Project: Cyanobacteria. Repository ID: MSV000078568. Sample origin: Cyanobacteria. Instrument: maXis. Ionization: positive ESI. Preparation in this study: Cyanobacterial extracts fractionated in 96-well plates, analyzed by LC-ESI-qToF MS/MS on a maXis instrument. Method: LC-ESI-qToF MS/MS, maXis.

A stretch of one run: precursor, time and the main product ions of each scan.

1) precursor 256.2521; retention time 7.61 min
	207.174 = 100
	178.925 = 83
	135.120 = 82
	253.866 = 82
	189.165 = 74
	245.126 = 74
	102.092 = 72
	216.241 = 72
	109.101 = 71
	165.162 = 68
	221.142 = 67
	133.106 = 64
	161.874 = 56
	239.140 = 54
	113.136 = 53
	155.141 = 53
	215.130 = 53
	230.962 = 51
	182.901 = 50
	193.890 = 49
	211.210 = 49
	224.219 = 49

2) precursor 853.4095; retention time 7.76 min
	318.120 = 100
	697.322 = 77
	191.102 = 69
	226.957 = 59
	288.099 = 58
	394.237 = 54
	448.200 = 53
	148.081 = 52
	428.219 = 49
	805.440 = 47
	290.121 = 46
	266.056 = 42
	698.318 = 41
	430.203 = 39
	257.142 = 39
	641.301 = 39
	267.851 = 38
	591.997 = 36
	679.278 = 36
	255.985 = 35
	189.084 = 34
	382.227 = 34

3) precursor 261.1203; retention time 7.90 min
	259.279 = 100
	139.032 = 62
	258.276 = 59
	259.111 = 59
	166.998 = 58
	204.211 = 56
	220.937 = 56
	259.077 = 56
	162.944 = 54
	192.937 = 54
	212.009 = 52
	198.248 = 50
	234.140 = 50

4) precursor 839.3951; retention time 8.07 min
	287.160 = 100
	836.439 = 49
	226.947 = 43
	398.231 = 41
	219.096 = 41
	464.184 = 41
	641.302 = 38
	807.839 = 37
	270.159 = 36
	201.086 = 36
	290.115 = 36
	566.895 = 36
	835.432 = 34
	631.263 = 33
	161.055 = 33
	293.142 = 32
	316.197 = 32
	318.115 = 32
	465.197 = 31
	210.023 = 30
	818.448 = 29
	301.180 = 29

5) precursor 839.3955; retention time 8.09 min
	398.232 = 100
	226.951 = 92
	399.240 = 52
	203.123 = 47
	318.113 = 46
	287.164 = 45
	384.213 = 43
	247.138 = 37
	430.941 = 37
	465.195 = 37
	385.219 = 36
	770.895 = 36
	148.076 = 35
	430.209 = 34
	258.146 = 33
	300.973 = 32
	268.914 = 31
	681.282 = 31
	202.121 = 31
	417.199 = 31
	421.922 = 31
	772.482 = 31

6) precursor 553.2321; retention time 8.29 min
	551.350 = 100
	418.877 = 31
	362.163 = 25
	419.179 = 22
	520.319 = 21
	302.148 = 20
	330.908 = 20
	340.943 = 19
	293.213 = 19
	139.112 = 18
	324.068 = 18
	508.213 = 18
	408.788 = 17
	546.756 = 17
	288.924 = 17
	339.192 = 17
	398.901 = 17
	469.203 = 17
	536.994 = 17
	216.922 = 16
	365.778 = 16
	357.700 = 15

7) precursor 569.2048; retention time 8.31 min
	430.914 = 100
	226.951 = 71
	158.957 = 68
	362.926 = 68
	567.240 = 50
	502.300 = 49
	530.969 = 45
	552.917 = 44
	241.277 = 43
	528.995 = 43
	447.848 = 42
	175.028 = 41
	356.914 = 41
	323.169 = 40
	274.122 = 38
	363.024 = 37
	514.321 = 36
	567.307 = 34
	377.098 = 33
	161.017 = 32
	313.271 = 32
	476.209 = 31

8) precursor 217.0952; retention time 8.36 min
	215.091 = 100
	201.990 = 56
	215.124 = 55
	142.967 = 42
	156.889 = 37
	147.114 = 35

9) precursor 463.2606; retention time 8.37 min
	397.253 = 100
	442.841 = 84
	330.940 = 82
	461.376 = 82
	291.239 = 80
	366.913 = 80
	461.288 = 79
	378.165 = 77
	137.070 = 75
	245.032 = 75
	461.094 = 71
	205.057 = 70
	327.927 = 64
	393.212 = 64
	323.230 = 62

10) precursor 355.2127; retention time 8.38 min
	288.924 = 100
	353.204 = 56
	220.928 = 38
	211.213 = 28
	313.284 = 27
	151.063 = 27
	293.213 = 27
	335.286 = 27
	237.873 = 26
	316.180 = 26
	333.294 = 26
	312.891 = 25
	107.967 = 23
	238.949 = 23
	269.100 = 23
	237.140 = 23
	257.046 = 23
	296.275 = 23
	309.166 = 23
	336.302 = 23
	240.239 = 22
	331.292 = 22

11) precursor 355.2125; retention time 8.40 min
	331.301 = 100
	224.892 = 80
	295.274 = 80
	239.004 = 76
	187.058 = 72
	293.035 = 70
	335.291 = 70
	97.066 = 68
	332.314 = 68
	288.925 = 67
	220.925 = 62
	353.259 = 62
	309.176 = 59
	325.370 = 59
	353.350 = 59
	189.064 = 57
	109.097 = 55
	337.135 = 53
	204.854 = 50
	242.884 = 50
	353.320 = 50
	207.171 = 49

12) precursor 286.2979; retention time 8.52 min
	268.301 = 100
	220.933 = 71
	161.092 = 48
	267.203 = 47
	227.230 = 44
	111.125 = 43
	121.104 = 41
	220.866 = 40
	152.146 = 39
	277.212 = 39
	284.325 = 39
	188.884 = 37
	182.987 = 36
	284.290 = 36
	128.955 = 34
	243.257 = 33
	144.105 = 32
	245.878 = 32

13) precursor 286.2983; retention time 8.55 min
	284.289 = 100
	284.326 = 57
	155.092 = 36
	268.301 = 35
	269.315 = 34
	103.076 = 29
	111.114 = 28
	113.969 = 28
	164.115 = 28
	203.935 = 28
	244.251 = 27
	244.889 = 27
	134.983 = 24
	239.149 = 24
	157.126 = 23
	203.904 = 23
	197.892 = 23
	230.221 = 23
	244.170 = 23
	220.929 = 18

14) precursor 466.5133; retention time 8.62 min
	464.309 = 100
	463.274 = 88
	464.280 = 77
	463.775 = 71
	463.349 = 56
	192.940 = 52
	407.360 = 52
	228.958 = 50
	266.189 = 49
	243.123 = 48
	288.938 = 46
	409.307 = 46
	330.918 = 45
	242.286 = 44
	241.277 = 43
	243.940 = 42
	256.265 = 40
	283.175 = 40
	422.830 = 40
	349.872 = 39
	422.936 = 39
	427.290 = 39

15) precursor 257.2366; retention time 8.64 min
	208.178 = 100
	153.123 = 70
	187.170 = 53
	149.140 = 52
	157.128 = 52
	213.937 = 48
	214.911 = 45
	181.176 = 44
	255.126 = 44
	219.230 = 43
	195.175 = 40
	237.220 = 38
	115.072 = 38
	117.092 = 38
	163.158 = 38
	215.196 = 38
	229.075 = 38
	121.101 = 36
	123.114 = 36
	152.965 = 36
	175.882 = 36
	195.915 = 35

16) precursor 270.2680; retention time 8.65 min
	186.193 = 100
	223.209 = 88
	118.856 = 82
	147.123 = 79
	129.070 = 77
	82.915 = 75
	230.941 = 75
	158.960 = 71
	155.109 = 70

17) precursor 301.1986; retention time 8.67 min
	258.251 = 100
	257.249 = 33
	240.239 = 16
	259.252 = 11
	299.113 = 10
	276.261 = 10
	109.102 = 8
	123.131 = 8
	299.214 = 8
	110.099 = 7
	260.251 = 7
	153.122 = 7
	239.247 = 7
	95.086 = 7
	174.157 = 7
	137.059 = 7
	266.978 = 7
	283.181 = 7
	79.976 = 6
	282.285 = 6
	299.311 = 6
	241.246 = 6

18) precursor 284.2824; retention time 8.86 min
	113.137 = 100
	149.137 = 71
	217.070 = 71
	244.083 = 71
	247.247 = 69
	47.912 = 68
	146.114 = 68
	115.100 = 65
	125.101 = 63
	216.956 = 63
	200.215 = 55
	241.042 = 55
	102.089 = 54
	116.106 = 52
	205.841 = 50
	282.271 = 49
	123.835 = 46
	265.245 = 46
	181.166 = 45
	239.106 = 44
	168.181 = 42
	268.300 = 37

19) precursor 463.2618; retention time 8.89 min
	430.906 = 100
	430.291 = 60
	265.105 = 52
	309.191 = 49
	460.248 = 49
	366.144 = 47
	270.314 = 45
	288.923 = 45
	242.283 = 42
	327.931 = 42
	375.148 = 42
	461.244 = 41
	327.870 = 40
	450.691 = 40
	461.171 = 40
	456.771 = 38

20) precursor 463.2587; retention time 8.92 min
	327.931 = 100
	188.097 = 85
	160.088 = 77
	256.960 = 73
	385.230 = 71
	238.936 = 63
	364.181 = 59
	242.277 = 56
	294.933 = 53
	430.286 = 53
	358.182 = 52
	460.291 = 51
	382.434 = 48
	382.792 = 48

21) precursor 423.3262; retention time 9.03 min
	149.129 = 100
	420.332 = 84
	227.956 = 82
	382.223 = 80
	420.758 = 80
	266.962 = 79
	160.126 = 77
	361.848 = 75
	420.268 = 75
	288.923 = 74
	363.190 = 74
	269.184 = 72
	421.234 = 67
	226.950 = 64
	251.022 = 64
	285.255 = 64
	291.256 = 64
	363.273 = 62
	357.902 = 61
	291.300 = 59
	354.263 = 59
	216.919 = 57

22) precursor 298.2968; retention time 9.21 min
	256.263 = 100
	257.267 = 23
	140.022 = 7
	254.281 = 7
	175.109 = 7
	259.292 = 6
	296.162 = 6
	231.134 = 6
	239.053 = 6
	274.973 = 6
	282.261 = 6
	269.110 = 6
	158.965 = 5
	225.242 = 5
	251.202 = 5
	283.175 = 5

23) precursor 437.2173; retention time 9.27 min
	434.209 = 100
	309.176 = 68
	435.369 = 67
	131.088 = 62
	245.122 = 61
	242.934 = 59
	391.293 = 58
	300.199 = 56
	313.683 = 56
	279.083 = 53
	362.966 = 51
	371.172 = 51
	375.271 = 51
	315.147 = 49
	337.175 = 49
	298.983 = 48
	313.045 = 48
	251.884 = 47
	171.139 = 46
	185.895 = 46
	434.337 = 46
	353.133 = 44

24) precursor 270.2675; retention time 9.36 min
	135.002 = 100
	216.858 = 88
	227.232 = 73
	207.208 = 67
	225.223 = 61
	176.971 = 59
	256.163 = 57
	132.986 = 53
	132.001 = 51
	189.864 = 48
	103.955 = 47

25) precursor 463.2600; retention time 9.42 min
	455.997 = 100
	393.211 = 91
	242.292 = 77
	194.941 = 70
	460.701 = 70
	460.820 = 69
	389.213 = 64
	461.184 = 64
	270.309 = 62
	382.240 = 59
	424.190 = 59
	432.780 = 59
	423.231 = 58

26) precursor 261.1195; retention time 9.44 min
	259.153 = 100
	259.115 = 94
	213.865 = 63
	233.111 = 59
	129.987 = 57
	178.079 = 52
	182.075 = 52
	259.092 = 51
	180.943 = 49
	259.287 = 48
	187.061 = 46

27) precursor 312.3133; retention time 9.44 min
	161.138 = 100
	295.141 = 94
	209.101 = 89
	247.118 = 72
	139.178 = 70
	103.957 = 69
	245.098 = 69
	187.053 = 67
	203.180 = 59

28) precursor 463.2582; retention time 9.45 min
	299.066 = 100
	243.154 = 93
	329.197 = 82
	357.158 = 81
	461.320 = 75
	122.072 = 74
	184.903 = 72
	327.938 = 70
	396.971 = 70
	270.312 = 68
	280.915 = 68
	352.841 = 68
	111.041 = 67
	440.845 = 67
	134.842 = 65
	157.126 = 65
	226.948 = 63
	393.197 = 61

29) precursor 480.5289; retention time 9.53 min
	230.266 = 100
	441.300 = 84
	255.294 = 80
	412.288 = 80
	413.254 = 80
	184.889 = 78
	242.283 = 75
	267.118 = 73
	286.308 = 73
	411.201 = 72
	137.016 = 69
	298.161 = 67
	305.099 = 67
	477.237 = 67
	275.104 = 62
	247.212 = 61
	257.298 = 61
	254.277 = 58
	373.715 = 55
	477.290 = 55

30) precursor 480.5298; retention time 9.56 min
	449.779 = 100
	268.297 = 80
	282.318 = 75
	157.081 = 72
	254.282 = 72
	293.172 = 72
	417.250 = 72
	320.071 = 66
	398.201 = 66
	226.956 = 64
	262.919 = 64
	371.825 = 64
	464.511 = 62
	195.139 = 61
	420.806 = 61
	478.542 = 61
	340.138 = 59
	411.222 = 57
	477.308 = 57
	158.963 = 54

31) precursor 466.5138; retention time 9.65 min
	463.778 = 100
	463.303 = 92
	226.951 = 69
	464.303 = 63
	463.276 = 55
	242.283 = 52
	240.900 = 40
	464.206 = 35
	264.930 = 35
	360.347 = 32
	316.715 = 31
	240.270 = 31
	283.174 = 31
	421.206 = 31
	159.965 = 30
	407.312 = 30
	463.370 = 30
	142.960 = 29
	401.811 = 29
	143.067 = 28
	265.966 = 28
	184.887 = 27

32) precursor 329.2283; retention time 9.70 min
	286.282 = 100
	285.282 = 34
	327.208 = 31
	275.213 = 23
	195.138 = 21
	327.250 = 19
	327.183 = 19
	149.131 = 17
	273.232 = 17
	303.293 = 17
	288.291 = 16
	187.050 = 15
	250.266 = 15
	158.162 = 15
	199.885 = 15
	227.898 = 15
	237.146 = 14
	290.099 = 14
	327.145 = 14
	268.262 = 12

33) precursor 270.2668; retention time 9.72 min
	191.109 = 100
	109.097 = 88
	133.144 = 88
	193.087 = 88
	240.870 = 88
	102.887 = 82
	122.982 = 82
	135.002 = 82
	196.127 = 82
	140.107 = 80
	177.125 = 80
	190.002 = 80
	252.257 = 78
	221.923 = 75
	268.258 = 73
	136.066 = 71
	231.858 = 51

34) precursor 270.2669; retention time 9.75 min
	252.268 = 100
	233.780 = 77
	139.110 = 72
	257.218 = 65
	60.044 = 59
	118.938 = 58
	265.131 = 58
	152.050 = 56
	235.210 = 55
	158.115 = 52
	200.034 = 51

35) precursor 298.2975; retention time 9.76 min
	162.147 = 100
	209.121 = 91
	296.302 = 91
	213.036 = 89
	279.121 = 80
	296.171 = 74
	158.193 = 67
	232.889 = 65

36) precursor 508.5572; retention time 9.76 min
	435.238 = 100
	373.715 = 92
	133.084 = 86
	499.862 = 86
	481.264 = 83
	439.158 = 81
	283.185 = 80
	372.892 = 80
	158.972 = 78
	373.215 = 76
	282.304 = 71
	215.089 = 69
	377.282 = 69
	505.332 = 69
	345.149 = 68
	370.275 = 66
	81.080 = 64
	196.171 = 64
	374.928 = 64
	390.852 = 64
	243.138 = 63
	492.445 = 63

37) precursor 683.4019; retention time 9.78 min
	385.239 = 100
	310.981 = 66
	161.019 = 61
	166.094 = 59
	226.955 = 59
	326.199 = 57
	675.931 = 57
	309.127 = 55
	227.956 = 54
	248.204 = 51
	419.239 = 51
	481.906 = 49
	650.374 = 49
	579.008 = 47
	267.121 = 46
	297.272 = 46
	301.138 = 46
	650.930 = 46
	681.426 = 42
	613.340 = 41

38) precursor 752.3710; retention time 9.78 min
	709.377 = 100
	710.385 = 82
	711.377 = 63
	712.383 = 47
	226.954 = 25
	693.348 = 16
	385.227 = 12
	750.398 = 12
	713.385 = 12
	454.331 = 11
	709.151 = 11
	480.539 = 10
	713.828 = 10
	194.161 = 10
	749.405 = 10
	177.010 = 9
	453.513 = 9
	694.567 = 9
	158.970 = 9
	386.245 = 9
	498.892 = 9
	320.869 = 9

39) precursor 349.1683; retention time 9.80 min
	347.165 = 100
	311.066 = 78
	347.204 = 70
	284.110 = 63
	144.009 = 61
	198.153 = 61
	279.160 = 58

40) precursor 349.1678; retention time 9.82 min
	347.127 = 100
	291.161 = 79
	79.981 = 69
	278.186 = 67
	153.056 = 64
	191.067 = 63
	235.143 = 63
	166.082 = 61
	303.114 = 61
	305.920 = 60
	347.166 = 58
	282.954 = 55
	233.075 = 54
	243.126 = 54

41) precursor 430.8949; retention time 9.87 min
	226.952 = 100
	158.966 = 29
	429.311 = 22
	227.955 = 12
	184.890 = 9
	171.976 = 9
	243.216 = 9
	304.158 = 8
	318.318 = 8
	363.191 = 8
	309.194 = 8
	393.296 = 8
	285.787 = 8
	345.190 = 8
	409.211 = 8
	376.255 = 8
	428.254 = 8
	151.031 = 7
	312.300 = 7
	429.264 = 7
	415.254 = 7
	144.985 = 7

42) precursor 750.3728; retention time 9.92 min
	709.378 = 100
	710.381 = 45
	711.378 = 43
	712.382 = 29
	693.354 = 11
	747.847 = 10
	696.342 = 8
	226.951 = 7
	746.856 = 7
	713.376 = 6
	746.918 = 6
	683.424 = 6
	710.976 = 5
	251.082 = 4
	177.109 = 4
	255.157 = 4
	494.576 = 4
	498.932 = 4
	273.078 = 4
	441.292 = 4
	506.205 = 4
	653.310 = 4

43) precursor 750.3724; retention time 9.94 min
	709.378 = 100
	711.380 = 69
	710.385 = 51
	712.381 = 18
	713.395 = 8
	695.349 = 6
	710.817 = 6
	746.850 = 6
	572.957 = 4
	158.961 = 4
	226.951 = 4
	327.935 = 4
	162.939 = 4
	521.216 = 4
	748.862 = 4
	714.414 = 4
	341.097 = 4
	693.348 = 4
	746.391 = 4
	337.102 = 4
	430.906 = 4
	632.432 = 4

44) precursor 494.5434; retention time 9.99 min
	226.949 = 100
	158.964 = 74
	492.560 = 63
	391.375 = 59
	392.210 = 50
	242.276 = 44
	437.231 = 44
	292.238 = 42
	363.167 = 39
	425.280 = 38
	473.830 = 38
	308.812 = 37
	457.386 = 37
	491.206 = 37
	290.088 = 36
	292.908 = 36
	475.317 = 35
	255.084 = 34
	491.286 = 34
	133.089 = 33
	492.452 = 30
	492.303 = 29

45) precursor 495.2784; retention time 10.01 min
	226.952 = 100
	492.553 = 33
	362.924 = 26
	158.962 = 15
	307.135 = 15
	120.043 = 14
	313.199 = 12
	205.218 = 12
	271.002 = 11
	318.786 = 10
	108.082 = 10
	430.909 = 10
	463.270 = 10
	488.877 = 10
	417.244 = 10
	493.301 = 10
	242.288 = 10
	349.171 = 10
	493.555 = 10
	167.067 = 9
	413.265 = 9
	316.126 = 9

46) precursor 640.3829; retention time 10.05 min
	298.993 = 100
	544.175 = 96
	555.774 = 96
	638.403 = 96
	195.133 = 93
	255.228 = 89
	300.203 = 89
	371.210 = 87
	289.086 = 85
	353.877 = 83
	391.127 = 81
	571.285 = 81
	501.268 = 80
	587.323 = 80
	600.170 = 80
	226.953 = 76
	254.906 = 76
	298.275 = 76
	569.306 = 76
	439.041 = 74
	504.849 = 74
	241.144 = 72

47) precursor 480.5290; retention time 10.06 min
	158.962 = 100
	441.293 = 95
	448.223 = 63
	256.303 = 48
	478.548 = 48
	255.285 = 47
	173.082 = 45
	134.090 = 43
	413.263 = 43
	215.063 = 42
	271.075 = 42
	276.943 = 42
	335.292 = 42
	242.292 = 39
	442.285 = 39
	451.275 = 38

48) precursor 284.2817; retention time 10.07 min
	95.084 = 100
	153.090 = 93
	243.884 = 80
	267.203 = 80
	77.078 = 76
	227.103 = 75
	233.902 = 73
	195.116 = 71
	228.172 = 69
	123.076 = 67

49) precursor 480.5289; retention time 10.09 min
	256.297 = 100
	448.286 = 98
	441.301 = 89
	133.092 = 87
	228.275 = 84
	477.238 = 82
	129.987 = 80
	165.011 = 77
	478.165 = 77
	350.297 = 75
	331.230 = 70
	369.082 = 66
	444.316 = 66
	465.365 = 64
	432.915 = 62

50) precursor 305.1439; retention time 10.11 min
	303.102 = 100
	260.890 = 31
	303.142 = 23
	303.221 = 23
	149.022 = 22
	303.174 = 18

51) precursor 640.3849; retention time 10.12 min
	637.393 = 100
	375.206 = 87
	637.463 = 82
	147.996 = 81
	514.286 = 81
	455.232 = 79
	232.975 = 76
	420.847 = 74
	569.336 = 71
	634.873 = 69
	518.876 = 68
	636.901 = 68
	493.174 = 66
	559.276 = 63
	594.843 = 63
	135.002 = 61
	158.955 = 61
	442.870 = 60
	477.369 = 60
	226.956 = 58
	515.296 = 58
	637.269 = 58

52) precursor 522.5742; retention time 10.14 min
	520.612 = 100
	520.581 = 62
	226.955 = 60
	388.852 = 55
	487.274 = 54
	519.434 = 54
	422.220 = 52
	184.889 = 51
	281.964 = 48
	320.865 = 44
	456.833 = 44
	300.811 = 42
	455.198 = 42
	252.871 = 41
	281.249 = 41
	416.872 = 41
	169.026 = 40
	158.972 = 39
	288.928 = 39
	445.253 = 38
	419.224 = 37
	473.909 = 37

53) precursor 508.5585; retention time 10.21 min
	506.566 = 100
	256.260 = 88
	427.278 = 65
	506.319 = 65
	459.241 = 63
	414.797 = 61
	316.800 = 59
	371.156 = 58
	397.824 = 58
	268.297 = 55
	383.174 = 55
	302.134 = 54
	415.755 = 54
	437.217 = 47
	479.245 = 47
	257.276 = 46
	423.038 = 46
	407.204 = 45
	468.112 = 45
	221.138 = 43
	308.159 = 42
	341.090 = 42

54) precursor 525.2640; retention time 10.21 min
	522.597 = 100
	320.860 = 44
	523.600 = 37
	395.818 = 26
	271.328 = 25
	523.302 = 25
	488.830 = 24
	255.056 = 23
	388.856 = 23
	389.857 = 22
	521.036 = 22
	522.311 = 22
	455.244 = 21
	481.194 = 21
	270.319 = 20
	371.172 = 19
	200.953 = 19
	459.036 = 18
	490.309 = 18
	252.877 = 18
	184.885 = 17

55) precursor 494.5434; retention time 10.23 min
	492.552 = 100
	226.950 = 89
	362.926 = 85
	427.286 = 58
	250.830 = 49
	437.230 = 48
	395.169 = 44
	415.451 = 42
	437.309 = 42
	463.786 = 41
	241.274 = 40
	274.797 = 40
	242.276 = 38
	491.302 = 38
	270.307 = 37
	492.250 = 37
	346.793 = 36
	425.326 = 36
	492.805 = 35
	310.834 = 34
	463.281 = 34
	293.145 = 32

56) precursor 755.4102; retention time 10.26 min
	711.379 = 100
	712.384 = 72
	710.383 = 46
	713.387 = 19
	226.952 = 13
	695.347 = 7
	158.962 = 6
	696.347 = 5
	714.392 = 5
	753.490 = 4
	753.522 = 4
	486.922 = 4
	752.415 = 4
	751.707 = 3
	353.073 = 3
	710.541 = 3
	347.790 = 3
	620.715 = 3
	656.309 = 3
	711.141 = 3
	294.936 = 3
	353.309 = 3

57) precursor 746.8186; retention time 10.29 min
	709.380 = 100
	710.382 = 35
	711.378 = 13
	693.348 = 6
	226.948 = 3
	695.351 = 2
	712.392 = 2

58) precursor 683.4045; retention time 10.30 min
	226.954 = 100
	430.911 = 48
	379.936 = 41
	450.243 = 40
	283.272 = 34
	302.162 = 33
	265.961 = 32
	281.155 = 32
	460.927 = 32
	256.962 = 31
	681.366 = 31
	158.962 = 30
	440.290 = 30
	598.324 = 30
	303.211 = 29
	487.898 = 29
	680.420 = 29
	149.095 = 28
	514.763 = 28
	529.333 = 28
	580.001 = 28
	643.498 = 28

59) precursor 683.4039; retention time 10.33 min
	613.336 = 100
	132.986 = 70
	294.946 = 55
	300.978 = 55
	306.198 = 55
	158.958 = 54
	206.029 = 54
	216.923 = 54
	447.881 = 54
	313.982 = 53
	392.676 = 53
	270.983 = 52
	614.342 = 48
	219.962 = 46
	265.964 = 46
	663.446 = 46
	226.951 = 45
	242.924 = 45
	273.305 = 45
	325.053 = 45
	466.791 = 45
	498.905 = 45

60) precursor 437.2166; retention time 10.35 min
	435.279 = 100
	184.895 = 72
	218.912 = 56
	252.875 = 54
	285.332 = 54
	323.372 = 54
	232.097 = 51
	331.186 = 51
	435.366 = 49
	321.857 = 46
	357.142 = 46
	372.231 = 46
	149.058 = 45
	403.788 = 44
	435.200 = 44
	371.161 = 43
